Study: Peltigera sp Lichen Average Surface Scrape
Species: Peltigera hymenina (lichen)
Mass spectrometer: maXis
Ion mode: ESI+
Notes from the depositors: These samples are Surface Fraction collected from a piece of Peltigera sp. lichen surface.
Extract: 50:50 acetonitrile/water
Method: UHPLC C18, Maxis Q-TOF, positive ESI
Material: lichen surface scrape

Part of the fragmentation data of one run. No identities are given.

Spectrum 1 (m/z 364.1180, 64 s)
msms = [(333.0254,74),(328.0283,71),(319.9748,87),(275.1002,156),(266.0066,77),(254.9252,84),(221.0296,121),(212.8149,72),(205.0635,108),(194.0719,72),(184.0913,143),(183.0844,999),(167.0351,532),(166.0703,75),(165.0750,347),(151.9761,84),(147.0638,119),(130.0561,95),(129.0532,210),(111.0467,75),(74.9349,84),(51.9400,77)]

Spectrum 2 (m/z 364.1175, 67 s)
msms = [(364.1123,606),(362.1054,347),(356.1055,329),(353.0885,352),(344.9935,399),(333.8794,300),(321.3504,318),(305.8747,566),(305.0746,318),(303.9007,329),(285.7189,370),(282.0769,704),(281.0760,352),(271.0455,358),(239.0497,399),(203.0527,999),(202.0602,318),(185.0403,497),(183.0883,647),(129.0532,341),(108.0446,352),(104.1333,306)]

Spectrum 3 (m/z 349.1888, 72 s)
msms = [(347.2064,720),(347.1675,755),(346.0399,604),(340.8428,581),(339.1729,685),(338.9421,709),(313.8374,569),(300.7268,604),(300.0507,639),(299.9335,720),(297.0656,685),(282.1734,720),(265.8795,604),(261.0401,627),(249.9725,639),(245.0471,569),(197.0832,581),(192.8313,592),(184.0533,592),(169.0978,546),(145.9589,627),(136.0592,999)]

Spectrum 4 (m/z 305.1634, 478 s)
msms = [(300.0487,728),(281.9201,694),(278.8912,897),(265.9262,796),(263.9113,457),(257.1106,864),(250.8903,745),(245.9072,999),(242.0137,779),(235.8943,711),(217.9387,677),(192.0509,694),(188.8646,864),(184.8868,999),(166.0866,694),(156.8861,728),(151.9397,660),(151.0064,643)]

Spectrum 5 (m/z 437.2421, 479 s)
msms = [(437.2360,999),(435.1841,47),(415.1921,51),(375.8276,78),(365.9615,69),(360.2611,72),(357.3646,49),(353.8002,65),(352.3566,69),(342.1462,108),(341.3919,62),(339.8821,49),(335.9199,47),(305.3778,62),(305.1518,57),(290.0421,72),(276.1555,57),(275.8877,57),(254.9098,103),(231.2856,55),(115.0333,48),(113.9684,47)]

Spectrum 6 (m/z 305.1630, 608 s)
msms = [(298.8973,465),(288.9916,454),(286.2137,454),(281.9168,454),(268.1468,431),(268.1011,511),(263.9072,999),(262.8606,602),(247.1645,454),(244.9883,443),(243.8525,590),(233.2598,409),(221.1555,443),(219.1745,545),(209.1116,534),(207.0502,568),(207.0073,522),(191.9455,556),(168.8420,681),(163.1138,534),(108.9547,420),(85.8963,726)]

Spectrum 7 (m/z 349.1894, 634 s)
msms = [(347.1491,634),(341.4029,618),(331.2849,698),(327.9135,730),(325.8732,666),(325.0114,587),(313.8598,888),(307.3495,999),(305.8301,761),(304.9049,571),(274.0295,745),(264.9434,634),(264.8624,634),(243.7661,777),(238.8840,587),(237.0572,571),(224.9220,698),(224.1079,777),(216.9963,603),(207.0564,730),(181.1226,745),(175.8868,650)]

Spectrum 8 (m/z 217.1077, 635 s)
msms = [(211.9477,670),(208.0798,643),(201.7605,684),(200.9246,657),(199.0782,479),(198.1805,753),(181.1585,999),(176.9651,670),(176.9175,534),(174.9875,506),(174.8822,725),(172.0538,602),(144.8552,630),(139.1490,561),(131.9751,547),(125.8871,725)]

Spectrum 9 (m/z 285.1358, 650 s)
msms = [(283.1715,843),(279.9407,494),(260.9946,602),(256.2161,494),(255.0704,614),(244.9812,626),(243.8828,626),(237.1754,482),(230.1174,614),(226.9461,469),(221.9576,614),(201.0366,530),(199.8616,602),(193.9908,494),(191.0689,650),(171.9669,674),(151.0054,469),(133.0842,999),(132.9389,506),(129.9384,542),(122.0837,686),(105.9300,506)]

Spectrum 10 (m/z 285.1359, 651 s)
msms = [(283.1989,634),(283.1661,588),(283.1003,505),(267.2670,470),(267.1889,564),(264.8970,470),(248.1789,552),(245.8765,529),(243.8304,588),(237.9826,458),(225.1032,505),(213.0732,940),(208.8724,470),(199.1562,470),(190.1515,470),(188.8500,482),(177.1686,505),(173.8647,470),(133.0809,999),(133.0172,564),(56.0637,505),(50.9562,505)]

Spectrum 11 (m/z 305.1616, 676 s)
msms = [(303.2598,777),(302.2451,703),(298.9084,740),(289.1547,906),(286.2749,666),(283.9091,888),(280.8604,999),(265.8643,722),(255.8799,666),(250.0113,870),(247.8946,962),(245.0823,758),(244.9951,906),(236.1632,777),(230.8923,684),(208.8992,870),(208.8790,740),(194.9439,666),(191.1691,851),(142.9716,703),(128.9608,796),(128.8953,832)]

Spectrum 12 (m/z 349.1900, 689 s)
msms = [(347.1495,792),(326.3875,861),(322.8695,723),(320.9198,706),(298.7056,930),(283.8657,654),(281.9010,620),(280.8757,844),(276.9170,775),(265.0862,912),(258.9713,792),(254.0686,758),(249.8982,999),(247.9137,723),(240.8602,740),(229.9438,689),(213.7834,654),(180.8791,826),(133.0867,792),(124.0119,844),(121.1057,671),(106.0659,723)]

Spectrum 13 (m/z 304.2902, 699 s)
msms = [(286.2677,655),(281.9148,534),(279.1564,637),(278.0634,672),(261.9580,655),(253.9030,620),(245.8873,551),(237.8788,741),(219.0061,603),(209.0427,655),(196.9160,758),(163.0122,603),(153.0281,637),(131.0005,810),(122.0785,999),(118.0886,637),(109.0961,792),(99.1375,672)]

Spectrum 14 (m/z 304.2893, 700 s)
msms = [(302.2646,383),(300.9960,551),(286.9207,364),(280.8743,467),(279.1757,429),(264.1298,364),(258.2147,411),(250.0700,392),(242.2107,355),(232.8583,411),(227.8829,439),(215.8974,383),(210.9342,345),(208.8748,411),(206.8809,355),(199.1310,420),(190.8712,345),(145.0154,439),(131.0253,392),(122.0812,999),(118.0873,457),(89.9513,495)]

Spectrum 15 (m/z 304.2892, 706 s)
msms = [(286.2643,330),(280.9211,338),(266.3179,211),(263.9066,254),(261.1881,177),(257.2670,284),(256.2615,999),(239.8747,181),(235.0808,177),(215.1290,177),(209.0279,192),(191.0473,211),(189.0471,231),(184.0534,184),(183.9805,231),(168.0487,200),(167.0851,250),(164.1855,188),(150.9813,188),(112.9842,192),(105.8503,196),(96.0465,188)]

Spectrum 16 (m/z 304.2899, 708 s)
msms = [(292.0608,94),(286.2670,106),(278.1121,101),(257.2653,141),(256.2610,999),(255.7321,97),(222.0999,92),(190.9407,97),(185.2132,87),(129.8385,98),(118.0848,141)]

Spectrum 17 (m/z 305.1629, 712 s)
msms = [(280.8675,264),(263.9001,354),(258.8866,233),(258.2625,212),(257.0932,222),(256.2592,999),(245.1840,222),(245.0843,222),(238.9229,227),(237.8013,206),(219.9844,264),(215.1989,222),(211.0381,222),(210.1370,222),(207.1328,275),(184.8506,222),(184.1909,243),(172.8557,212),(162.0830,206),(156.9525,206),(122.0905,280),(115.9546,280)]

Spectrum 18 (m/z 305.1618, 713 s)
msms = [(290.2467,933),(281.9233,605),(279.0866,578),(278.9037,605),(269.0407,657),(263.9008,841),(256.2564,999),(245.3000,605),(233.9809,578),(230.1787,552),(227.0460,736),(226.8990,631),(202.9355,710),(196.8546,631),(194.2245,723),(192.9368,591),(187.8316,907),(172.8535,552),(151.9246,762),(141.0170,723),(116.9515,605),(86.9844,565)]

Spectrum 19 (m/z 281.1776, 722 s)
msms = [(279.1881,677),(279.0923,572),(263.1093,346),(262.8952,451),(262.7834,443),(251.0789,483),(242.2578,370),(239.1599,443),(234.1972,354),(228.0849,362),(225.1785,338),(223.1343,435),(221.1024,346),(209.1924,330),(195.9091,379),(190.1026,354),(188.8615,435),(183.9107,330),(171.0635,620),(149.0193,346),(133.0826,999),(107.0890,354)]

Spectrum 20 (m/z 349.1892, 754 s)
msms = [(347.0631,767),(325.9012,892),(319.7576,821),(316.3358,803),(315.1440,999),(309.9820,839),(308.8783,785),(308.6763,767),(300.1167,767),(296.8432,749),(288.9206,803),(284.8919,964),(272.0524,803),(270.2073,910),(269.8508,981),(269.2659,892),(263.9040,785),(256.9662,892),(255.2144,874),(249.0235,785),(111.9248,857),(100.9950,785)]

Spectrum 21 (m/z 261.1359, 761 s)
msms = [(242.9914,919),(237.9483,819),(235.8682,919),(209.8656,719),(200.9011,779),(186.9970,719),(184.2123,899),(181.1188,939),(154.1646,819),(131.9745,859),(96.9378,739),(80.8981,999),(71.0310,879)]

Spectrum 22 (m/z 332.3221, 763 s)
msms = [(315.2984,310),(313.2238,285),(311.1033,291),(310.8682,266),(308.8620,297),(307.1002,291),(305.2440,348),(288.2839,278),(286.2935,304),(285.3000,569),(284.2931,999),(270.2849,658),(269.1866,297),(252.3157,259),(248.2224,297),(245.2212,304),(219.0435,266),(212.1004,310),(194.0019,297),(136.9480,285),(133.9690,297),(118.0839,297)]

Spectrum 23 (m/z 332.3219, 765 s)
msms = [(290.0474,145),(284.2940,999),(278.2251,154),(274.7073,180),(273.1499,305),(265.1721,164),(255.3218,145),(247.9561,154),(243.8849,170),(240.1645,141),(239.1721,148),(237.0590,154),(236.9365,154),(219.2764,141),(211.1971,141),(207.8925,151),(203.8488,145),(163.9609,148),(132.9528,145),(122.9165,141),(118.0873,145),(112.9544,151)]

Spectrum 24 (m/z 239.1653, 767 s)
msms = [(237.1056,494),(229.0230,573),(225.0226,471),(215.9237,718),(213.9214,999),(211.2088,460),(197.1390,527),(197.0524,527),(195.9101,561),(194.1796,527),(167.9222,471),(156.8877,774),(151.1108,584),(149.9948,595),(149.1307,808),(133.0860,617),(119.0831,595),(113.8404,573),(111.0407,595),(109.0991,875),(99.0560,449),(97.0399,483)]

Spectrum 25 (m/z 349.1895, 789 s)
msms = [(344.0335,652),(335.1540,695),(324.1004,637),(308.8659,767),(300.8486,767),(292.9336,623),(279.1833,869),(275.8841,999),(274.9659,724),(274.8075,666),(249.1401,782),(245.8867,724),(243.0082,623),(242.1743,637),(233.0748,608),(214.0654,652),(162.9768,637),(161.8961,811),(139.0141,739),(135.0453,652),(126.9704,666),(88.8957,739)]

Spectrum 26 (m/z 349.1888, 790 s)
msms = [(347.1833,542),(333.1915,390),(333.0499,438),(329.8214,475),(325.8824,399),(310.2616,514),(299.9815,456),(282.9326,409),(281.9013,599),(281.8779,390),(280.1807,409),(278.8431,380),(273.1460,419),(272.9831,999),(267.8887,380),(261.8895,419),(244.9160,618),(243.8923,380),(230.0270,380),(220.8087,399),(204.8863,380),(150.0995,428)]

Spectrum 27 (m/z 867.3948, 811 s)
msms = [(712.1414,26),(709.3238,32),(485.9312,25),(456.1714,50),(455.1630,145),(454.1715,299),(453.3051,29),(453.1663,999),(452.7816,26),(442.6953,24),(438.2162,58),(437.1920,41),(429.2228,30),(424.3668,27),(352.7524,27),(347.2230,34),(342.3681,24),(329.2879,29),(327.8412,26),(326.0274,29),(288.7755,24),(185.9272,24)]

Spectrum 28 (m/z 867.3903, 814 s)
msms = [(769.5320,22),(650.2366,21),(597.1283,24),(456.1720,30),(455.1711,130),(454.1689,180),(453.8726,20),(453.7233,28),(453.1659,999),(451.0931,25),(444.6990,20),(443.3401,30),(437.1892,37),(422.3967,23),(390.2626,22),(382.2089,23),(378.0025,21),(376.0161,23),(312.2606,25),(302.2654,20),(273.1633,26),(239.8722,20)]

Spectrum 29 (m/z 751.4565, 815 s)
msms = [(689.0630,37),(609.7089,34),(580.3143,51),(511.9056,34),(490.9374,40),(453.1549,36),(441.2062,34),(438.2011,141),(437.1938,234),(341.2522,48),(340.7156,36),(339.2447,71),(338.2806,34),(338.2375,165),(337.2838,39),(337.2336,999),(337.0773,36),(336.8873,33),(336.2618,50),(322.7442,48),(281.0557,36),(234.7706,50)]

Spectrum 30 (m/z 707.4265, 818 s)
msms = [(664.9588,31),(656.0941,32),(591.3428,38),(589.8579,44),(574.7676,34),(467.9221,32),(467.4142,42),(439.1903,44),(438.1922,252),(437.1915,999),(426.1669,46),(423.1318,39),(379.9850,35),(345.9099,44),(327.1483,40),(294.2090,50),(293.1994,134),(222.8571,35),(194.9957,39),(184.0693,33),(55.0814,39)]

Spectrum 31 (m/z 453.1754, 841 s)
msms = [(435.3784,779),(432.7074,846),(407.2260,779),(396.1526,999),(386.1231,762),(385.2983,762),(383.3240,745),(374.9608,728),(373.4131,948),(371.8033,830),(351.7524,897),(343.8279,711),(337.8605,711),(280.9562,711),(239.1602,779),(239.1154,796),(233.9301,694),(226.9509,762),(195.1389,863),(183.1403,694),(135.0805,880),(109.1007,694)]

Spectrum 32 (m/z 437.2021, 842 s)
msms = [(433.7551,464),(431.1310,464),(423.3516,535),(422.3644,484),(421.3611,999),(416.6621,494),(374.8680,484),(368.3876,515),(367.8492,505),(365.8668,494),(351.6775,505),(341.6977,585),(327.1648,505),(316.7655,505),(306.0812,515),(305.1487,505),(255.0310,565),(233.0935,505),(200.9816,949),(191.0731,565),(174.1912,464),(169.0806,474)]

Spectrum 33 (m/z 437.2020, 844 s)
msms = [(435.2610,378),(422.3723,675),(422.3484,666),(421.3583,999),(402.7076,378),(400.9800,378),(395.1862,396),(394.2253,369),(392.2203,387),(385.0049,531),(372.8629,567),(361.7856,396),(343.8644,396),(337.2933,405),(321.1339,405),(318.2265,432),(304.9019,360),(288.9351,360),(268.1314,432),(257.1458,378),(154.9997,450),(117.0337,369)]

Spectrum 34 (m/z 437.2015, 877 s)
msms = [(437.1954,999),(434.2939,108),(422.3664,172),(421.9274,127),(421.3566,323),(414.8965,92),(414.8379,98),(414.4101,113),(383.8653,92),(357.3643,127),(355.8438,111),(325.9202,102),(321.3336,90),(283.2792,90),(264.0568,94),(231.1164,96),(213.2076,100),(190.0619,98),(171.0766,88),(155.9800,104),(99.1080,102),(97.9680,94)]

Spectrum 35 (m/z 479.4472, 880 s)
msms = [(476.3711,187),(468.3728,240),(463.4195,183),(462.4360,384),(461.4205,999),(437.7976,226),(422.3814,240),(421.3589,293),(415.7402,197),(330.8362,250),(322.9161,183),(321.3228,821),(306.8895,178),(295.8266,235),(292.9853,245),(290.8497,211),(273.9936,197),(251.1994,178),(191.8882,226),(184.0705,245),(154.1039,178),(153.0458,178)]

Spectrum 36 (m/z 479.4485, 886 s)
msms = [(477.4264,524),(477.3281,426),(476.8151,454),(473.9597,349),(463.4472,321),(462.4292,762),(461.4222,999),(459.2649,370),(459.1540,328),(459.0730,335),(423.3873,391),(421.3701,461),(420.3067,300),(419.0182,349),(335.7749,328),(335.2462,321),(321.3255,503),(267.1777,384),(263.1685,328),(215.2209,294),(184.8655,377),(125.1069,307)]

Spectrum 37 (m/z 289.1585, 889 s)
msms = [(287.0042,170),(271.2605,191),(271.1950,182),(264.8833,282),(255.9196,153),(251.0952,336),(250.8978,178),(245.8384,158),(233.0875,999),(232.8894,162),(232.8577,153),(232.0687,191),(222.8299,195),(220.0548,187),(217.8458,182),(177.0252,415),(161.8091,170),(158.1864,153),(158.1163,178),(120.9619,203),(71.9700,158),(46.9410,178)]

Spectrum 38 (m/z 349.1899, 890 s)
msms = [(347.1556,317),(346.6922,373),(290.1429,373),(289.1483,999),(270.8127,341),(267.8599,285),(249.1741,325),(220.8802,333),(186.2173,373),(162.1112,341)]

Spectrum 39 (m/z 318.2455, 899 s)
msms = [(316.3202,999),(316.2216,809),(316.1718,518),(316.0891,544),(315.9334,481),(297.0774,506),(281.1594,481),(275.1645,708),(272.8286,493),(263.7044,847),(259.1316,493),(221.9680,518),(211.9424,493),(203.1005,518),(182.0562,557),(180.1304,481),(178.0422,594),(177.1642,468),(158.9596,455)]

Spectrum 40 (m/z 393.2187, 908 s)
msms = [(391.3041,426),(376.2016,573),(373.7427,479),(364.4093,520),(353.0590,586),(346.9709,626),(330.3036,599),(292.0962,546),(285.1073,533),(275.2762,586),(268.1732,506),(267.0857,493),(217.1457,520),(213.9897,533),(195.1175,613),(175.9526,520),(174.9850,493),(173.0762,493),(149.0219,999),(141.9618,533),(109.9961,666)]

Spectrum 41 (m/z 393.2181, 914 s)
msms = [(390.2391,999),(369.9238,714),(362.1936,614),(348.8567,543),(279.1698,500),(269.2008,642),(220.1830,571),(219.9231,528),(203.1681,543),(185.0705,642),(143.0880,642),(107.0807,828)]

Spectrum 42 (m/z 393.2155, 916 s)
msms = [(391.2779,806),(377.3296,602),(365.8658,522),(362.3604,500),(349.1542,511),(345.8928,568),(337.1353,999),(336.1420,602),(333.8979,534),(330.0106,522),(309.8421,772),(293.2095,647),(273.1371,579),(246.7957,500),(236.9742,602),(211.1553,693),(189.1078,647),(184.0782,568),(173.0765,522),(170.9978,636),(125.1280,534),(122.0975,488)]

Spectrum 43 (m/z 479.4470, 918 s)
msms = [(477.4564,193),(477.4196,212),(471.8064,212),(463.4319,379),(462.4322,416),(461.4212,999),(439.3135,190),(432.3247,186),(423.3730,201),(421.3550,463),(400.1860,197),(389.4058,190),(331.8823,179),(322.3256,219),(321.3265,642),(291.8408,168),(278.0933,186),(255.0905,179),(249.0880,193),(241.1376,182),(225.1354,295),(125.1084,168)]

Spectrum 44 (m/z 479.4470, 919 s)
msms = [(463.4307,175),(462.4337,604),(461.4257,999),(450.7801,167),(448.2440,167),(443.0172,167),(439.2925,167),(427.2659,247),(423.3725,433),(423.2108,171),(422.3553,330),(421.3644,315),(405.3466,232),(384.1488,171),(321.3232,619),(321.1079,167),(319.2595,201),(278.8737,167),(193.9721,175),(191.8159,220),(171.9780,190),(124.9398,186)]

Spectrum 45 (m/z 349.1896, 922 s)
msms = [(347.2173,655),(343.4053,640),(339.0852,702),(330.8528,796),(321.8533,718),(309.9185,655),(282.0132,905),(281.8980,686),(274.1901,952),(269.9519,873),(251.1604,640),(249.1332,780),(213.7709,686),(212.7565,999),(198.9711,968),(190.0446,811),(187.0193,671),(182.1897,765),(163.8695,733),(143.0616,765),(141.0192,702),(76.9974,702)]

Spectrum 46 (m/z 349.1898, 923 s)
msms = [(347.0666,789),(346.7181,500),(345.3741,736),(338.6897,473),(328.1614,565),(308.2880,579),(288.9271,749),(281.9030,473),(280.2279,723),(279.0896,460),(277.2141,473),(268.8217,631),(263.8488,605),(260.0124,526),(251.0696,500),(226.1649,644),(223.2678,762),(220.8358,513),(209.7567,526),(158.9665,999),(156.1633,552),(107.9701,565)]

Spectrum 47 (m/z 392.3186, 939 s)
msms = [(390.3003,999),(375.1744,319),(348.8633,500),(336.0937,326),(322.9289,319),(310.2514,319),(303.8239,326),(301.3519,369),(299.2790,355),(292.9362,406),(291.1980,377),(285.7050,369),(268.1790,333),(223.1695,340),(219.0174,326),(214.1318,333),(207.1473,391),(190.1268,377),(184.1155,362),(173.0783,391),(149.0229,514),(143.1139,384)]

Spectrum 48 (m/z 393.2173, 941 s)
msms = [(391.2692,999),(377.3443,868),(373.1495,753),(358.1814,721),(356.0188,770),(342.1672,737),(337.1382,721),(330.9904,672),(329.2474,802),(303.1445,950),(293.9011,901),(291.1948,753),(283.9953,770),(254.9694,721),(238.0657,688),(231.7482,852),(173.0732,655),(167.0080,737),(149.0253,835),(106.9611,655),(95.0388,672),(94.8759,835)]

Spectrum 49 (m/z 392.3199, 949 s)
msms = [(390.2996,999),(389.8573,459),(386.0977,594),(380.8322,585),(378.2923,477),(377.3058,414),(376.8150,477),(375.2904,495),(372.2083,450),(336.7840,432),(335.3282,414),(332.8690,432),(331.9146,522),(330.1800,414),(324.2181,495),(291.2248,576),(277.0916,405),(257.1224,432),(239.1388,468),(208.0279,414),(161.9566,585),(107.0909,513)]

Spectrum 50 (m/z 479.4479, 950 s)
msms = [(476.2560,127),(462.4258,613),(461.4264,999),(459.6972,132),(423.3820,202),(423.3372,122),(421.3540,277),(419.3426,111),(411.4760,124),(411.1006,197),(407.4204,137),(358.1813,155),(321.3223,295),(294.0034,119),(273.1397,122),(252.1170,119),(226.1408,124),(201.1641,111),(138.0638,127),(125.1136,132),(123.0845,116),(103.0615,127)]

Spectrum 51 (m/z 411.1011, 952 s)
msms = [(409.3740,999),(409.3134,797),(408.3407,746),(407.1230,515),(398.2087,454),(377.2589,454),(376.3279,454),(348.8706,555),(345.2147,505),(326.8463,575),(307.9462,595),(297.2646,515),(281.1880,484),(274.1734,444),(250.1733,535),(240.8096,595),(215.1815,525),(207.2074,484),(203.1846,454),(199.0945,444),(171.0969,535),(141.1586,444)]

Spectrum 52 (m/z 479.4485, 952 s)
msms = [(477.3682,79),(477.2831,79),(465.3858,79),(463.4377,135),(462.4231,267),(461.4264,999),(459.4147,97),(423.3706,137),(422.3492,121),(421.3666,404),(352.8223,77),(337.3975,80),(321.3224,196),(291.1266,93),(238.8123,97),(235.2272,110),(227.1531,75),(225.1463,88),(209.1113,86),(203.1364,99),(167.9042,93),(65.9666,115)]

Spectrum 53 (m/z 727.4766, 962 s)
msms = [(727.4669,999),(725.5079,67),(692.6953,65),(690.9050,71),(686.4481,199),(685.4377,73),(669.6065,64),(620.6893,71),(595.8134,73),(585.4525,67),(515.2446,74),(473.8339,61),(460.8914,68),(455.7441,65),(419.1526,91),(301.1444,108),(259.9207,65),(257.1365,67),(220.9287,74),(189.1331,83),(183.0932,68),(118.9667,64)]

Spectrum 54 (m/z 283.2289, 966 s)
msms = [(283.2252,999),(263.2357,46),(263.1549,42),(261.9391,51),(246.9210,45),(239.8571,42),(227.9470,49),(227.0644,44),(226.0667,52),(219.2009,46),(217.1078,42),(215.8972,54),(192.0783,52),(187.1888,43),(172.9873,47),(159.9773,50),(159.1000,51),(153.1220,45),(138.0293,59),(133.0854,123),(124.9534,49),(121.0990,62)]

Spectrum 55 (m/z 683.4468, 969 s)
msms = [(681.4356,999),(681.3265,467),(673.5353,519),(669.5638,558),(639.0849,545),(635.7182,545),(632.2503,597),(591.0508,597),(545.1161,480),(526.7097,480),(520.7382,701),(498.9032,597),(423.0113,545),(403.0068,636),(385.1804,571),(331.1756,610),(287.1479,558),(262.1712,661),(236.8030,597),(216.0885,532),(155.0615,571),(141.0552,480)]

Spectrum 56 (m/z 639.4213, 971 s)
msms = [(625.8848,758),(608.5588,655),(607.0622,758),(602.8815,741),(552.6087,689),(543.4763,655),(505.8663,758),(432.8302,999),(425.7620,792),(417.2260,930),(398.9730,947),(376.8814,655),(367.1462,723),(290.7880,723),(288.1636,672),(259.1148,672),(238.1430,637),(230.1155,878),(219.8701,723),(182.9243,810),(164.0381,758),(156.0717,689)]

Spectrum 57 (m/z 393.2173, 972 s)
msms = [(391.3354,460),(391.1942,745),(377.2878,698),(369.3773,888),(367.1391,650),(353.0969,967),(351.1433,634),(338.3356,761),(337.2236,698),(335.1982,777),(325.2506,650),(321.3906,586),(317.9601,840),(301.8060,745),(287.1311,682),(272.3323,999),(227.8690,840),(223.1318,618)]

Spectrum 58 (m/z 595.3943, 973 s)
msms = [(592.8552,236),(552.3363,333),(541.3523,261),(510.2718,261),(509.3058,379),(509.2650,999),(469.2285,307),(468.9828,266),(437.0133,241),(362.9181,271),(352.4229,236),(347.1707,425),(339.2980,317),(335.2225,277),(325.0680,236),(254.8837,246),(244.1105,236),(240.2851,277),(229.1047,282),(179.1187,241),(170.0889,236),(133.0931,307)]

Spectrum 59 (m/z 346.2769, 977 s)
msms = [(344.3322,696),(330.3032,696),(327.1997,802),(320.2062,642),(318.8187,642),(164.9032,642),(131.0643,999)]

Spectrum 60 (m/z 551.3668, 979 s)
msms = [(549.4738,741),(496.8715,677),(490.5916,709),(447.7841,790),(439.7675,838),(382.8386,629),(373.7994,822),(361.1746,709),(330.3243,677),(304.1466,661),(294.2218,661),(283.1975,629),(279.8780,773),(274.1406,677),(271.1512,967),(215.0998,806),(200.0956,661),(182.9103,999),(156.0836,709),(156.0637,645),(155.0658,645),(111.0378,629)]

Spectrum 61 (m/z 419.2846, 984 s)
msms = [(417.2693,443),(417.1810,474),(416.3196,453),(374.2929,412),(366.2350,412),(353.6836,412),(349.9317,463),(349.1870,474),(331.8570,443),(293.1284,999),(267.8374,567),(229.0357,412),(227.8234,515),(223.9705,412),(210.1088,505),(199.1399,618),(194.1124,453),(165.1091,443),(163.0783,567),(149.0217,422),(142.0566,556),(111.0402,422)]

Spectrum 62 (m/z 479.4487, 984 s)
msms = [(477.3260,98),(464.0740,88),(463.4258,98),(462.4234,355),(461.4310,999),(446.7874,88),(446.2911,122),(429.2349,86),(425.3716,96),(424.3829,105),(422.3597,133),(422.3515,150),(421.3575,229),(405.3468,92),(352.0684,88),(321.3216,132),(227.1990,85),(225.1378,321),(199.1539,88),(125.1160,90),(119.8383,90),(115.0096,85)]

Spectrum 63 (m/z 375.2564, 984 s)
msms = [(373.2614,576),(366.0941,864),(317.1677,694),(314.8863,711),(305.1547,762),(273.1205,593),(253.1963,610),(252.8955,762),(238.9021,711),(238.0231,694),(231.9092,999),(231.0825,847),(200.2340,779),(195.1187,728)]
